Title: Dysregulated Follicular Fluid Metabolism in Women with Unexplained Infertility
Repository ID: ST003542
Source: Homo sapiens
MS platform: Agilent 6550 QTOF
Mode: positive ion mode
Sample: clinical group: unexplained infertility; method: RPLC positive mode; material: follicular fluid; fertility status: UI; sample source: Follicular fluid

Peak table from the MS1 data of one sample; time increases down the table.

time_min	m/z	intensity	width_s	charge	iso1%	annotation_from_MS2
10.65	592.4643	6.2e4	13	-	-
10.65	790.5531	2.3e4	16	1	48
10.65	512.4641	2.3e4	19	1	37
10.65	566.4519	2.0e4	16	-	-
10.65	567.4154	1.8e4	19	-	-
10.65	687.5402	1.7e4	22	1	59
10.65	717.5492	1.7e4	15	1	52
10.69	701.5567	3.2e6	18	1	41	SM 34:2;O2, C39H77N2O6P [M+H]+
10.69	689.5565	3.1e5	16	1	38
10.69	678.5024	3.6e4	16	1	35
10.69	814.5542	3.2e4	18	1	46
10.69	719.5645	2.2e4	25	1	45
10.69	838.5544	1.9e4	16	1	50
10.77	537.5326	2.2e5	15	1	34
10.77	184.0725	2.0e5	15	1	5	C5H15NO4P+
10.77	725.5523	1.5e5	19	1	40
10.77	727.5686	7.9e4	19	1	42
10.77	774.5577	4.1e4	18	1	51
10.77	798.5590	3.1e4	19	1	47
10.77	772.5443	2.4e4	16	1	48
10.77	582.5888	2.4e4	12	1	41
10.77	796.5435	1.9e4	16	1	43
10.77	715.5684	1.9e4	15	1	60
10.77	816.5681	1.8e4	18	1	43
10.77	282.2777	1.8e4	19	-	-
10.77	610.5373	1.7e4	12	1	42
10.77	572.4846	1.6e4	16	1	47
10.81	703.5727	6.6e6	18	1	44
10.81	730.5355	2.5e5	16	1	39	PC 32:2, C40H76NO8P [M+H]+
10.81	754.5347	1.1e5	13	1	41
10.81	740.5188	4.5e4	16	1	51	C41H75NO8P+
10.81	778.5345	3.7e4	16	1	45
10.81	716.5196	3.2e4	16	1	47
10.86	756.5507	3.3e5	21	1	43	C42H78NO8P [M+H]+
10.86	729.5872	3.1e5	21	1	56	SM 36:2;O2, C41H81N2O6P [M+H]+
10.86	780.5502	2.1e5	17	1	45
10.86	708.5093	1.0e5	17	1	44
10.86	706.5347	6.4e4	17	1	33
10.86	764.5186	5.6e4	16	1	43
10.86	724.5248	5.6e4	14	-	-
10.86	565.5629	4.8e4	11	1	38
10.86	804.5483	4.0e4	17	1	48	C46H79NO8P+
10.86	717.5844	2.5e4	17	1	44	SM 35:1;O2, C40H81N2O6P [M+H]+
10.86	480.5104	1.9e4	17	1	39
10.91	732.5504	1.8e5	17	1	39
10.91	663.4497	6.4e4	14	1	43
10.91	750.5385	4.7e4	14	1	43
10.91	748.5252	3.8e4	17	1	47	C43H75NO7P+
10.91	830.5639	3.7e4	18	1	47
10.91	575.4988	1.5e4	21	1	44
10.96	758.5668	3.3e6	29	1	43	PC 34:2, C42H80NO8P [M+H]+
10.96	782.5666	2.5e6	24	1	46
10.96	806.5669	8.2e5	24	1	51
10.96	731.6006	9.8e4	38	-	-
10.96	752.5538	2.9e4	18	1	40
11.12	784.5814	1.1e6	34	1	43
11.12	808.5807	3.8e5	32	1	42
11.12	766.5690	7.7e4	29	1	46	PC O-36:5, C44H80NO7P [M+H]+
11.12	742.5691	3.7e4	34	1	46	PC O-34:3, C42H80NO7P [M+H]+
11.12	832.5785	2.6e4	45	1	48	C46H84NNaO8P+
11.16	768.5859	1.4e5	25	1	43	PC O-36:4, C44H82NO7P [M+H]+
11.16	792.5837	3.2e4	37	1	49
11.30	760.5812	9.0e5	44	1	41
11.30	794.6017	1.2e5	36	1	44	PC O-38:5, C46H84NO7P [M+H]+
11.30	734.5653	8.0e4	39	1	41
11.30	494.5624	3.7e4	19	1	34
11.30	744.5842	3.2e4	36	1	40
11.34	770.5990	3.8e4	39	1	38
11.34	757.6164	2.7e4	41	-	-
11.47	810.5978	1.4e6	33	1	49	PC 38:4, C46H84NO8P [M+H]+
11.47	834.5977	4.1e5	30	1	50
11.47	522.5934	4.9e4	21	1	35
11.53	786.5984	2.4e6	33	1	44	PC 36:2, C44H84NO8P [M+H]+
11.61	812.6130	1.5e6	26	1	45	PC 38:3, C46H86NO8P [M+H]+
11.61	836.6121	3.3e5	26	1	45
11.61	796.6170	1.7e5	28	1	45
11.61	809.6465	5.4e4	38	-	-
11.61	746.6011	3.2e4	33	1	42
11.61	820.6155	3.1e4	33	1	46
11.65	788.6124	1.0e6	25	1	41
11.65	811.6647	8.2e5	28	1	79
11.65	785.6499	4.7e5	28	-	-	SM 40:2;O2, C45H89N2O6P [M+H]+
11.65	838.6277	2.9e5	20	1	44
11.65	762.5951	2.3e5	31	1	39
11.65	759.6324	1.9e5	28	-	-	SM 38:1;O2, C43H87N2O6P [M+H]+
11.65	822.6322	6.1e4	25	1	44
11.65	848.6473	3.8e4	23	1	53
11.65	772.6142	3.1e4	25	-	-
11.71	787.6645	9.8e5	35	1	55
11.71	799.6653	2.5e5	26	1	51	SM 41:2;O2, C46H91N2O6P [M+H]+
11.71	773.6479	8.2e4	26	1	53	SM 39:1;O2, C44H89N2O6P [M+H]+
11.71	184.0722	7.7e4	22	1	6	C5H15NO4P+
11.71	824.6482	7.6e4	22	1	50	PC O-40:4, C48H90NO7P [M+H]+
11.71	850.6634	5.8e4	22	1	54	PC O-42:5, C50H92NO7P [M+H]+
11.71	820.7336	5.2e4	15	1	52
11.71	844.7333	3.1e4	15	1	55
11.71	818.7096	2.3e4	68	1	47
11.71	874.6629	1.9e4	22	-	-
11.71	796.7318	1.9e4	12	1	47
11.71	692.6284	1.9e4	15	1	51
11.71	794.7169	1.8e4	15	1	46
11.77	813.6805	1.9e6	35	1	49	SM 42:2;O2, C47H93N2O6P [M+H]+
11.77	367.3338	1.1e5	36	1	26
11.77	846.7499	1.0e5	15	1	50
11.77	718.6455	8.0e4	15	1	51
11.77	876.6798	6.6e4	27	-	-
11.77	822.7490	5.7e4	15	1	51
11.77	827.6960	3.7e4	34	1	52
11.77	870.7488	3.5e4	15	1	58
11.77	894.8562	2.0e4	15	1	59
11.77	547.4682	1.8e4	15	1	34
11.77	695.5689	1.7e4	28	1	58
11.81	872.7664	2.0e5	19	1	57
11.81	848.7660	1.7e5	19	1	50
11.81	898.7811	1.3e5	22	1	55
11.81	924.7966	1.1e5	18	1	60
11.81	549.4844	6.7e4	15	1	34
11.81	896.7647	4.0e4	19	1	60
11.81	877.7042	3.9e4	17	-	-
11.81	853.7118	3.7e4	20	1	58
11.81	829.7131	3.6e4	40	-	-
11.81	533.5233	3.2e4	19	1	35
11.81	852.6798	3.2e4	38	-	-
11.81	523.4685	3.1e4	19	1	38
11.81	886.7816	2.9e4	20	1	59
11.81	824.7631	2.8e4	28	-	-
11.81	573.4836	2.7e4	19	1	38
11.81	647.5712	2.1e4	19	1	48
11.81	673.5840	1.9e4	32	1	39
11.81	922.7798	1.9e4	22	1	64
11.85	900.7983	4.9e5	20	1	63
11.85	874.7824	4.1e5	20	1	56
11.85	575.5004	1.7e5	18	1	36
11.85	850.7809	1.4e5	24	1	48
11.85	855.7388	1.3e5	18	1	56
11.85	599.4996	4.4e4	18	1	41
11.85	862.7804	2.9e4	24	1	53
11.85	903.7326	1.8e4	21	-	-
11.85	831.7319	1.8e4	15	1	55
11.85	649.5866	1.8e4	18	1	44
11.90	876.7980	4.9e5	27	1	59
11.90	315.2303	3.2e5	37	1	20
11.90	577.5163	3.2e5	15	1	34	C37H69O4+
11.90	926.8122	1.8e5	24	1	57
11.90	601.5158	1.7e5	17	1	37
11.90	551.5002	1.6e5	17	1	34
11.90	857.7543	1.5e5	15	1	51
11.90	879.7312	8.3e4	24	1	54
11.90	881.7522	7.5e4	21	1	53
11.90	888.7959	4.8e4	24	1	60
11.90	950.8102	2.4e4	24	1	58
11.90	317.2429	1.5e4	44	-	-
11.97	902.8137	9.2e5	24	1	58
11.97	801.6810	3.1e5	41	1	46
11.97	603.5308	1.3e5	15	1	37
11.97	883.7670	4.4e4	19	1	52
11.97	282.2774	3.5e4	29	1	19
11.97	864.7951	3.0e4	287	1	47
11.97	905.7498	2.3e4	19	1	48
11.97	429.3694	1.9e4	58	-	-
11.97	914.8086	1.6e4	29	1	63
12.01	904.8286	8.6e5	24	1	56
12.01	878.8127	4.4e5	26	1	50
12.01	928.8277	2.1e5	22	1	55
12.01	930.8431	1.9e5	21	1	55
12.01	878.6980	6.6e4	39	-	-
12.01	852.7944	6.2e4	34	1	47
12.01	890.8111	5.3e4	22	1	54
12.01	671.5697	4.5e4	39	1	48
12.01	952.8253	3.3e4	26	1	58
12.01	954.8399	2.5e4	24	1	55
12.01	916.8242	2.5e4	26	1	59
12.01	918.8402	2.1e4	26	1	51
12.01	907.7658	1.7e4	19	1	59
12.01	608.6660	1.5e4	16	1	40
12.05	815.6964	7.4e5	55	1	47	SM 42:1;O2, C47H95N2O6P [M+H]+
12.05	718.8113	2.0e4	12	1	54
12.05	257.2247	1.5e4	34	1	25
12.05	621.5560	1.5e4	24	1	44
12.12	369.3499	2.8e6	32	1	27	C27H45+
12.12	835.6606	5.1e4	55	-	-	C47H93N2NaO6P+
12.12	161.1312	2.5e4	32	-	-	C12H17+
12.12	746.8422	2.4e4	14	-	-
12.12	147.1160	1.9e4	34	-	-
12.12	243.2090	1.9e4	34	1	21
12.12	105.0690	1.8e4	34	-	-
12.17	310.3082	2.3e4	296	1	22
12.25	338.3401	2.9e5	289	1	23	C22H44NO+
12.25	666.6125	2.2e4	55	-	-
12.25	823.6592	1.8e4	48	-	-
12.29	694.6463	2.2e5	30	1	45
12.29	837.6766	6.4e4	43	1	47	C47H95N2NaO6P+
12.33	718.6454	6.9e4	34	1	51
12.33	531.4040	1.8e4	65	1	39
12.40	376.2570	7.9e4	64	1	24	C21H34N3O3+
12.40	149.0225	2.0e4	302	-	-
12.40	663.4495	1.7e4	295	1	51
12.44	421.3149	9.6e4	51	1	26
12.52	544.4533	1.9e4	282	1	35
12.52	482.9507	1.6e4	24	2	69
12.57	460.2662	2.7e4	291	-	-	C26H38NO6+
12.74	391.2818	2.4e4	282	1	27	C24H39O4+
12.79	656.5783	1.7e4	274	-	-
12.98	437.3424	1.6e4	279	-	-
13.23	436.3392	5.1e4	279	-	-
13.42	810.7486	1.8e4	263	-	-
13.49	566.5660	3.4e4	278	-	-
13.70	712.6406	1.7e4	271	-	-
13.91	537.5324	1.1e5	278	-	-
14.03	796.7331	1.6e4	266	-	-
14.23	684.6100	2.1e4	274	-	-
14.23	611.6235	2.0e4	261	-	-
14.50	565.5633	9.0e4	278	-	-
14.90	583.5923	1.9e4	261	-	-
14.99	836.7645	2.5e4	263	-	-
15.27	593.5937	1.6e4	281	-	-	C38H77N2O2+
15.84	582.5895	5.1e4	257	-	-
15.90	158.1528	3.1e4	298	-	-	C9H20NO+
15.98	610.6206	5.1e4	261	-	-	C38H80N3O2+
16.04	838.7793	2.1e4	263	-	-
16.13	808.7332	1.5e4	262	-	-
16.19	708.5074	5.8e4	266	1	47
16.19	538.5352	3.8e4	282	-	-
16.46	520.3484	1.7e4	255	1	33
16.61	464.3702	2.9e4	279	1	36
16.69	383.3974	1.2e5	26	1	23
16.69	274.2722	4.2e4	26	1	18	C16H36NO2+
16.69	324.2145	2.0e4	288	1	23
16.69	407.2669	1.7e4	284	1	27
16.75	127.0990	4.3e4	210	-	-
16.75	304.2982	4.0e4	136	1	23
16.75	786.5958	3.0e4	18	1	46	PC 36:2, C44H84NO8P [M+H]+
16.75	760.5788	2.0e4	22	-	-
16.75	609.2764	1.8e4	30	1	37
16.75	810.5954	1.7e4	18	1	49
16.75	332.3288	1.6e4	209	1	25
16.75	289.1667	1.6e4	18	-	-
16.75	291.1640	1.5e4	18	-	-
16.83	758.5653	5.4e4	22	1	40	PC 34:2, C42H80NO8P [M+H]+
16.83	782.5647	2.7e4	22	1	43
16.83	368.4225	2.3e4	26	1	25
16.83	784.5792	2.1e4	22	1	42
16.90	524.3677	5.8e4	23	1	27	LPC 18:0, C26H54NO7P [M+H]+
16.90	343.2934	3.4e4	22	1	18	C19H39N2O3+
16.90	284.3293	2.8e4	27	1	19
16.90	240.2305	2.3e4	22	1	17
16.90	371.3243	2.0e4	22	1	27
16.90	150.1115	1.8e4	23	-	-
16.98	496.3373	2.2e5	23	1	23	LPC 16:0, C24H50NO7P [M+H]+
16.98	520.3371	4.3e4	23	1	31	LPC 18:2, C26H50NO7P [M+H]+
16.98	143.0008	3.3e4	46	-	-
16.98	522.3510	2.1e4	23	1	29
16.98	544.3359	1.8e4	23	1	29
17.05	102.1270	1.1e5	60	1	7
17.05	108.0804	2.6e4	47	1	10
17.19	104.1065	2.5e4	21	1	6
17.31	129.0992	1.6e4	63	-	-
17.45	113.1065	2.5e4	10	1	8
17.54	179.0648	1.6e4	39	1	9
